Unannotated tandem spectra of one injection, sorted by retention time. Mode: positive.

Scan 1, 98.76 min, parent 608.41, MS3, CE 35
495.406 9
496.373 25
551.229 11
552.378 100

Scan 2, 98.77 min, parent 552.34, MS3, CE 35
495.338 14
496.396 100

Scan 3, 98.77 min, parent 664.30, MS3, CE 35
495.243 3
496.308 2
551.588 22
552.506 45
607.602 49
608.497 100

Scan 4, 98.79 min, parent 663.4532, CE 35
495.409 9
551.315 51
607.350 100

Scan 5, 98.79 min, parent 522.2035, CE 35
190.886 19
324.971 100
485.925 19
486.831 31
490.555 89
491.164 25
504.926 17

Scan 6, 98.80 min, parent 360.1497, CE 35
144.931 5
180.090 8
289.108 8
306.926 6
311.086 3
323.748 4
324.372 5
324.994 100
329.095 3
342.368 37

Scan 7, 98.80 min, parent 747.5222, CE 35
296.901 6
399.170 6
482.296 8
486.845 4
657.965 10
663.607 32
664.402 100
717.127 9
730.230 7
731.604 5

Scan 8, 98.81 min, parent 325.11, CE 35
162.902 21
223.075 7
233.197 8
258.951 11
268.160 100
269.149 80
273.147 7
288.958 72
298.055 7
307.360 37

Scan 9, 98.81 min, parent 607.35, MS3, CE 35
495.401 37
551.390 100

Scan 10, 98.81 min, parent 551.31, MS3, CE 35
495.310 100

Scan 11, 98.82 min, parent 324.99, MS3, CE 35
144.889 100
285.373 35
288.684 49

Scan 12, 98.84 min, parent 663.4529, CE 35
495.329 3
551.312 52
607.308 100

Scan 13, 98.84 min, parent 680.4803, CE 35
288.295 28
345.155 81
346.219 100
569.284 31
603.011 61
631.127 64
662.896 84

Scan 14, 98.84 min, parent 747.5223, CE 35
315.091 17
508.152 6
551.413 4
606.991 5
607.600 9
612.395 10
663.493 100
711.436 7

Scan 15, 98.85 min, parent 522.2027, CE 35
208.126 34
295.037 59
425.189 33
430.405 100
431.725 41
432.337 54
490.799 63
503.397 24
504.516 77
505.862 34

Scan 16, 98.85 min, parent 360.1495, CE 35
162.872 6
180.053 6
251.234 4
258.907 4
265.183 3
307.079 8
325.087 100
341.251 22
342.171 41
343.213 5

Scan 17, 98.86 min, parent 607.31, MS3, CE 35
495.315 32
551.308 100

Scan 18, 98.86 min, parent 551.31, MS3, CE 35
439.282 5
495.313 100

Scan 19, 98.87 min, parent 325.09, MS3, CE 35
143.033 42
162.681 15
259.032 38
271.101 52
289.108 100

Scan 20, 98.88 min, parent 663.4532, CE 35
495.358 3
551.284 56
607.401 100

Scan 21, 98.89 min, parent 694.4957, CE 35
607.379 5
663.360 100

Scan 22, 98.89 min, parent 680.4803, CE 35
244.493 24
574.288 36
627.274 100

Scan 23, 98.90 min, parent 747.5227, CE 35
225.172 7
378.666 4
413.145 4
491.045 5
524.170 10
650.839 22
663.432 100
716.096 5
729.639 39
730.608 7

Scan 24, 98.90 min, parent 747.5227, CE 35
363.415 7
452.406 13
612.228 7
657.933 7
663.298 8
664.402 100
705.484 16
713.745 8
717.370 9
730.974 9

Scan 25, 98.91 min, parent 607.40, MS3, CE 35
495.348 34
551.287 100

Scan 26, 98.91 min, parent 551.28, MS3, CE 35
439.401 2
495.315 100

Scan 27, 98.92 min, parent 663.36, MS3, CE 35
495.504 4
551.259 42
607.321 100

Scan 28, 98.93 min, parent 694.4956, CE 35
607.518 6
663.368 100

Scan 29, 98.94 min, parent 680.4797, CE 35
327.293 12
378.458 15
409.143 33
434.102 10
489.365 20
549.390 33
604.632 35
644.921 12
662.391 70
663.129 100

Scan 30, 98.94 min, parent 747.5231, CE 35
315.147 3
431.186 4
507.419 3
508.346 5
607.287 4
611.379 5
612.489 4
663.412 100
711.198 3
730.001 4

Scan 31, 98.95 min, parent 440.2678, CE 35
166.937 12
187.820 14
311.180 22
355.741 11
356.906 22
365.776 14
403.413 10
421.378 14
422.227 100
423.409 15

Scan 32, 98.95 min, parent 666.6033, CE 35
311.304 9
470.382 5
504.223 31
553.186 10
554.429 31
609.536 38
610.376 100
617.155 5
648.242 16
648.972 15

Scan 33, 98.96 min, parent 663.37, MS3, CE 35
495.282 4
550.855 7
551.467 47
607.317 100
607.992 4

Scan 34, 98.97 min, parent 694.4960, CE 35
607.497 7
663.380 100

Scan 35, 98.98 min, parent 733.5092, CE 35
503.351 14
507.313 18
521.274 31
611.053 29
612.459 59
613.242 16
642.490 18
695.010 17
715.959 76
716.571 100

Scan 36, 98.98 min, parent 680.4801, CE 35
313.276 20
329.111 44
347.360 28
406.240 100
439.140 23
441.349 31
491.401 30
591.119 85
664.616 23

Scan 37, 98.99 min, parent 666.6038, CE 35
400.194 16
414.379 18
481.466 28
486.811 12
552.764 26
554.154 37
609.499 69
610.469 100
635.619 44
648.568 39

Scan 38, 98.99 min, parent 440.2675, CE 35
318.081 12
325.342 16
353.406 28
356.949 13
383.450 51
384.279 27
404.453 24
405.236 11
421.909 100
430.708 17

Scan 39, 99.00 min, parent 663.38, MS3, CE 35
495.312 7
550.831 3
551.436 40
607.387 100

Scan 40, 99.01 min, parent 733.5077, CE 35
309.214 6
507.480 16
561.567 5
611.229 29
612.250 61
631.287 6
663.769 12
698.188 5
714.922 19
716.277 100

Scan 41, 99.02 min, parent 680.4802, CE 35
324.177 26
339.077 21
396.152 11
415.324 10
444.771 13
490.335 17
532.238 16
539.446 18
611.290 12
663.548 100

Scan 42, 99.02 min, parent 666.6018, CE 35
414.281 34
504.336 18
505.442 11
552.205 25
554.577 11
575.650 21
576.557 20
581.607 12
610.402 100
650.838 26

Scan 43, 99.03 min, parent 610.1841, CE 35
220.882 7
267.172 12
281.068 24
284.961 6
298.886 7
355.205 100
369.358 4
371.306 4
579.379 4
591.989 4

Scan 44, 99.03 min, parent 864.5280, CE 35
329.203 5
370.995 5
415.369 6
477.347 6
639.240 5
652.260 4
698.983 7
743.317 72
759.648 4
847.264 100

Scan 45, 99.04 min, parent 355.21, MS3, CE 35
266.994 100
284.943 25

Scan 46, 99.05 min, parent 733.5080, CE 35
330.390 32
477.011 18
504.926 18
582.582 21
612.277 49
663.418 15
696.746 8
716.132 100

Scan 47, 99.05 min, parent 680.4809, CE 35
383.374 38
399.354 10
414.838 15
596.515 13
621.298 17
632.639 16
642.730 20
662.729 30
663.502 100
664.218 52

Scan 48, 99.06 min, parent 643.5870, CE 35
241.163 34
285.169 42
310.973 40
329.038 56
493.730 41
507.107 27
522.592 27
622.404 30
625.433 100
626.549 24

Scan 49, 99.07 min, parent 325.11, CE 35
144.978 5
212.241 7
247.282 4
268.161 100
269.277 82
271.069 19
278.924 6
288.902 66
307.235 39
308.198 4

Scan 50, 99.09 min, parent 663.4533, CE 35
496.491 6
551.330 17
552.365 46
607.609 25
608.373 100
648.673 2

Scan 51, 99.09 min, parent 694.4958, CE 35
608.489 5
663.352 14
664.342 100

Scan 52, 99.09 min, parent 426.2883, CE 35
150.967 9
225.064 10
285.060 9
315.288 9
328.075 12
337.401 13
359.181 23
390.389 65
407.693 25
408.374 100

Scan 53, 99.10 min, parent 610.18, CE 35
221.224 4
267.065 21
281.134 11
355.077 100
370.847 11
414.901 5
497.585 3
576.380 4
591.612 12
592.637 7

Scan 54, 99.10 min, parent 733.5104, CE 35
471.153 15
571.690 18
604.295 16
612.263 100
613.145 21
613.763 14
687.605 13
715.464 29
716.556 59
717.207 43

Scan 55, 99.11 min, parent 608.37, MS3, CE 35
495.332 5
496.354 31
551.457 25
552.367 100

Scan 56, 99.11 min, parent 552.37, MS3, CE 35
440.217 6
495.615 25
496.444 100

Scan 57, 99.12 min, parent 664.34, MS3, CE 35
496.443 4
551.399 14
552.298 52
607.403 28
608.459 100

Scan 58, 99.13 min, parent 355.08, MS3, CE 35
267.128 100
284.889 14

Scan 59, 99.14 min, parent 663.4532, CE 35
551.180 6
552.404 34
607.271 23
608.441 100

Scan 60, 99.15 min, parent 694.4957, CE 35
607.941 2
608.610 4
663.554 30
664.429 100

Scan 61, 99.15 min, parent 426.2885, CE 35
188.934 12
195.136 10
263.077 15
265.159 23
282.159 10
315.200 8
381.992 15
390.332 31
408.212 100
409.660 9

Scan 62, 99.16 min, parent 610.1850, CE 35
267.094 11
281.161 13
309.063 5
347.209 4
355.106 100
371.088 13
415.132 5
574.012 5
576.597 5
594.427 5

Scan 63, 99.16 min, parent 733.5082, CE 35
375.374 14
405.025 24
441.446 10
506.579 16
572.207 13
588.844 23
612.392 14
613.307 36
685.836 10
717.108 100

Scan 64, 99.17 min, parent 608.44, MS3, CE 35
495.331 8
496.382 30
551.744 40
552.475 100

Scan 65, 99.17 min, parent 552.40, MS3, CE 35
329.440 2
440.290 5
495.293 48
496.439 100

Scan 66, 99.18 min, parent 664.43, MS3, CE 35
495.490 2
551.413 18
552.469 44
607.544 23
608.340 100

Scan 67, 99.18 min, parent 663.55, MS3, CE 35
495.645 9
551.369 84
607.369 100

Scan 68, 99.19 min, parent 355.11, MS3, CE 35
267.075 100
284.941 7
307.970 3
339.155 8

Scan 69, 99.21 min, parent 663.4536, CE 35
496.424 7
551.257 14
552.292 41
607.478 18
608.371 100

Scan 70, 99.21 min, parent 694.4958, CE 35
467.826 3
608.526 5
663.843 44
664.470 100
677.661 3

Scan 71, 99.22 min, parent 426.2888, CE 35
134.957 12
201.195 11
295.197 11
339.348 10
351.958 9
377.259 46
379.743 9
385.187 18
391.146 22
408.252 100

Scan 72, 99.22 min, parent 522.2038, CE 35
269.194 38
285.317 28
388.305 31
393.395 56
420.183 40
486.924 61
494.551 38
503.157 42
504.057 100
504.837 60

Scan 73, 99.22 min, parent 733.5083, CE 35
372.238 68
405.287 36
456.385 55
517.243 63
589.175 25
611.413 54
613.299 81
645.864 61
716.258 88
717.492 100

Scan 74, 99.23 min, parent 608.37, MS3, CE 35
495.647 12
496.443 23
551.329 24
552.405 100

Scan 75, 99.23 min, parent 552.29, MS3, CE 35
439.379 8
492.890 5
495.419 15
496.423 100

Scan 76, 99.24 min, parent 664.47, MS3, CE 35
496.364 6
551.539 12
552.449 40
607.561 23
608.316 100

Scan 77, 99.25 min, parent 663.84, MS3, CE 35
495.354 4
503.922 3
546.721 3
551.313 46
552.357 34
607.340 100
608.270 29
608.920 20

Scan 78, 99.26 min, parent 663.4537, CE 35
495.394 6
551.374 50
607.311 100

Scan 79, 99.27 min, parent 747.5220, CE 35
400.155 5
402.941 3
507.683 5
589.527 4
612.553 11
664.251 100
664.979 4
695.348 3
713.330 5
730.661 7

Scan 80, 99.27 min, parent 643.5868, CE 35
230.192 23
243.923 49
254.295 54
292.161 14
469.473 27
476.829 41
594.309 69
625.337 100

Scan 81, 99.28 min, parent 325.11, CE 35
94.872 5
211.160 13
258.941 17
261.279 11
268.094 50
269.115 100
270.903 32
288.721 55
307.318 37

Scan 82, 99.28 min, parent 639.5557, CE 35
200.866 12
202.906 18
215.081 17
373.075 15
389.390 75
407.015 21
501.700 11
563.386 14
611.487 22
621.370 100

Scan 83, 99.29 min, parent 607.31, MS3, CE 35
495.372 29
551.385 100

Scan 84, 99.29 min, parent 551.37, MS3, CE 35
495.391 100

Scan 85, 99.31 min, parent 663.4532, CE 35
495.313 5
551.294 49
607.339 100

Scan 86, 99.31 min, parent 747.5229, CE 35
478.225 2
507.531 7
508.348 4
510.361 3
569.935 7
593.245 4
611.514 7
663.383 100
673.382 4
730.072 8

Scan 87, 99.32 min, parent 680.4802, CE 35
217.745 28
354.054 55
521.283 27
558.662 24
605.971 33
634.287 19
662.118 88
663.327 100

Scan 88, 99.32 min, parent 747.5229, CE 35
310.106 5
438.795 6
613.273 9
663.373 15
664.490 100
666.393 9
670.516 9
704.275 10
730.532 29
731.539 8

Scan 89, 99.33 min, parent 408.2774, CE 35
152.104 14
204.861 14
207.008 12
283.914 27
341.333 16
359.091 28
372.817 27
377.033 51
390.210 100
391.273 71

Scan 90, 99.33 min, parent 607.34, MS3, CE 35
495.373 39
551.367 100

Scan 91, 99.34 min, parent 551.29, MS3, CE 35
495.374 100

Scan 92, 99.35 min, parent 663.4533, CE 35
495.451 4
551.382 47
607.345 100

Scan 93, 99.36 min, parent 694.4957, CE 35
607.434 6
663.441 100

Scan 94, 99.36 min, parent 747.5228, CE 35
441.959 15
503.231 4
507.088 7
508.496 7
607.557 9
611.479 2
663.519 100
687.527 14
716.659 11
730.724 8

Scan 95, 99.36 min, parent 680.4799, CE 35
397.189 12
579.568 31
644.956 27
663.061 100

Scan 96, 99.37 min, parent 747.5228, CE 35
241.138 5
297.216 12
560.961 7
572.141 5
658.383 11
659.247 10
663.507 56
664.531 100
730.587 5
731.407 18

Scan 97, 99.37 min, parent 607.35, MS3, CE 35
495.190 35
551.295 100

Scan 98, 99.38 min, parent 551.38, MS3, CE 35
495.330 100

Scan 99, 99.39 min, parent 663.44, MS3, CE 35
495.153 8
551.361 53
607.320 100

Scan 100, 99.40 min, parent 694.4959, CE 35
607.331 6
663.351 100

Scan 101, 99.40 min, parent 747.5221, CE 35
269.080 2
361.749 3
579.999 2
607.489 4
611.102 7
663.450 100
698.515 4
729.375 7
730.287 4

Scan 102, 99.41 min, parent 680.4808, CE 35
424.315 24
432.303 20
446.949 29
471.166 100
501.353 47
618.222 17
663.212 58

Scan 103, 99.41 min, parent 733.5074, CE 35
464.212 18
477.089 24
611.338 41
612.410 100
682.320 46
716.295 81

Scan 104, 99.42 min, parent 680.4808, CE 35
290.794 20
414.473 58
445.390 43
501.317 36
611.567 36
612.400 30
632.135 20
645.126 50
662.399 100
663.225 50

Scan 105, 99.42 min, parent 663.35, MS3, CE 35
495.512 3
551.322 33
607.396 100

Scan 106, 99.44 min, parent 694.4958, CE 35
607.392 7
663.347 100

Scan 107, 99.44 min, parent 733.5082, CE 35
522.371 26
556.517 13
611.363 68
612.289 75
696.859 49
715.626 100
716.569 44

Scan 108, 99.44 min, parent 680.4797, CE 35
529.307 76
663.855 100

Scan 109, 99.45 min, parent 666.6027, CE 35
268.197 18
293.166 19
504.911 13
553.326 10
610.212 100
611.615 28
649.162 12

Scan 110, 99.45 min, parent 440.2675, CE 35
243.244 15
263.017 9
283.199 27
328.159 31
345.247 30
384.384 100
410.215 21
421.665 47
422.485 7
423.237 39

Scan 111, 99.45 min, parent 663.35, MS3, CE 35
495.339 3
550.808 3
551.435 49
607.270 100
607.895 6

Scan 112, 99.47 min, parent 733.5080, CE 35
420.113 20
535.892 31
602.202 31
607.662 25
611.208 15
612.489 100
672.424 19
714.609 24
715.389 37
716.499 79

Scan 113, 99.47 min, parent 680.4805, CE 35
350.093 37
590.045 100
663.289 82

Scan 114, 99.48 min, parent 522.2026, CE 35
213.176 20
276.188 50
504.827 100

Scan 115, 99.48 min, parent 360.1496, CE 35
177.213 5
247.277 6
251.982 7
258.729 5
306.881 6
319.097 7
324.864 100
329.122 9
340.734 10
342.251 28

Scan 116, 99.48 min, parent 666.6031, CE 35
504.220 80
545.723 12
554.325 100
567.080 35
610.466 93
648.311 30
649.826 58

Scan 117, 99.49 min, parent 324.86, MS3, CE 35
161.544 100

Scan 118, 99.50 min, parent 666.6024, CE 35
553.071 51
554.161 7
597.102 8
605.307 13
610.456 100
649.811 5

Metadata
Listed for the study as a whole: food metagenome, blank sample
Instrument: LTQ-FT (Thermo Fisher Scientific)
This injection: organism: food metagenome; food: Honey
Data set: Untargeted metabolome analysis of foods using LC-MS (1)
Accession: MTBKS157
